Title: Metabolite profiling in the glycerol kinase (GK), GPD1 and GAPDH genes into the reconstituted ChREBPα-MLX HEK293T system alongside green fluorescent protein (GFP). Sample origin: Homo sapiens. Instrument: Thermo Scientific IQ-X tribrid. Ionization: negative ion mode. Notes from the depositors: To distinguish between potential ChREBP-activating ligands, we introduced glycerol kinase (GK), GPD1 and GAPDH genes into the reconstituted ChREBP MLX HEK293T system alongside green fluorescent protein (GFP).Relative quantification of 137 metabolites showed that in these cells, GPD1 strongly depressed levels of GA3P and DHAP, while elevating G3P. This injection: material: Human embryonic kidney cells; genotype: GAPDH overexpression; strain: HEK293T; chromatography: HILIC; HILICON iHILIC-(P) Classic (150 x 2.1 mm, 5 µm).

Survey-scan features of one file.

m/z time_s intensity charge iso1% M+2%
232.094 379 4.2e4 - - -
87.973 379 2.7e4 - - -
89.970 379 2.0e4 - - -
307.114 379 1.7e4 - - -
238.007 379 1.2e4 - - -
172.098 380 1.4e5 1 10 -
376.082 380 5.4e4 - - -
70.946 380 3.8e4 - - -
242.114 380 2.1e4 - - -
163.840 380 1.6e4 - - -
165.837 380 1.5e4 - - -
289.104 380 1.2e4 - - -
784.149 382 1.1e5 1 33 -
162.041 382 9.9e4 - - -
283.068 382 4.3e4 - - -
201.088 382 3.9e4 - - -
455.097 382 2.2e4 - - -
258.109 382 1.4e4 - - -
141.049 382 1.2e4 - - -
198.954 383 1.7e4 - - -
125.946 383 1.5e4 - - -
242.079 383 1.5e4 - - -
241.094 383 1.2e4 - - -
342.119 385 8.1e4 - - -
175.072 385 7.0e4 - - -
286.912 385 5.0e4 - - -
290.088 385 4.8e4 - - -
232.924 385 3.9e4 - - -
288.909 385 2.2e4 - - -
202.072 385 2.2e4 - - -
220.082 385 2.0e4 - - -
128.042 385 1.9e4 - - -
401.168 385 1.6e4 - - -
315.131 385 1.5e4 - - -
233.078 387 1.9e5 - - -
161.057 387 1.9e5 - - -
252.055 387 1.9e5 - - -
144.030 387 1.8e5 - - -
129.019 387 1.7e5 - - -
408.162 387 1.6e5 1 14 -
216.043 387 1.3e5 - - -
263.071 387 1.1e5 - - -
360.087 387 9.8e4 - - -
133.052 387 7.9e4 - - -
277.032 387 6.7e4 - - -
201.077 387 6.1e4 - - -
202.083 387 4.6e4 - - -
181.029 387 4.5e4 - - -
83.014 387 4.0e4 - - -
185.057 387 4.0e4 - - -
172.958 387 3.7e4 - - -
209.934 387 3.7e4 - - -
171.041 387 3.3e4 - - -
157.025 387 3.0e4 - - -
277.086 387 2.9e4 - - -
233.042 387 2.9e4 - - -
171.066 387 2.7e4 - - -
332.092 387 2.6e4 - - -
123.056 387 2.4e4 - - -
231.087 387 2.3e4 - - -
250.039 387 1.7e4 - - -
199.061 387 1.6e4 - - -
169.834 387 1.6e4 - - -
112.988 387 1.5e4 - - -
141.030 387 1.3e4 - - -
359.092 387 1.3e4 - - -
174.947 387 1.3e4 - - -
213.088 387 1.1e4 - - -
293.081 388 1.5e5 - - -
74.025 388 1.4e5 - - -
130.051 388 1.3e5 - - -
218.051 388 1.2e5 1 17 -
157.062 388 1.2e5 1 11 -
152.996 388 1.1e5 - - -
88.004 388 1.0e5 - - -
353.090 388 9.6e4 - - -
253.999 388 9.5e4 - - -
216.088 388 9.0e4 1 14 -
78.959 388 8.1e4 - - -
217.083 388 7.4e4 - - -
136.892 388 6.6e4 - - -
85.004 388 6.6e4 - - -
188.068 388 5.8e4 - - -
99.009 388 5.5e4 - - -
71.014 388 5.0e4 - - -
187.061 388 4.6e4 - - -
100.040 388 4.2e4 - - -
231.098 388 3.9e4 - - -
217.072 388 3.7e4 - - -
103.040 388 3.7e4 - - -
255.996 388 3.6e4 - - -
119.050 388 3.6e4 - - -
84.045 388 3.4e4 - - -
215.056 388 3.3e4 - - -
93.034 388 3.3e4 - - -
203.092 388 3.1e4 - - -
238.025 388 2.8e4 - - -
315.120 388 2.7e4 - - -
72.993 388 2.7e4 - - -
120.012 388 2.6e4 - - -
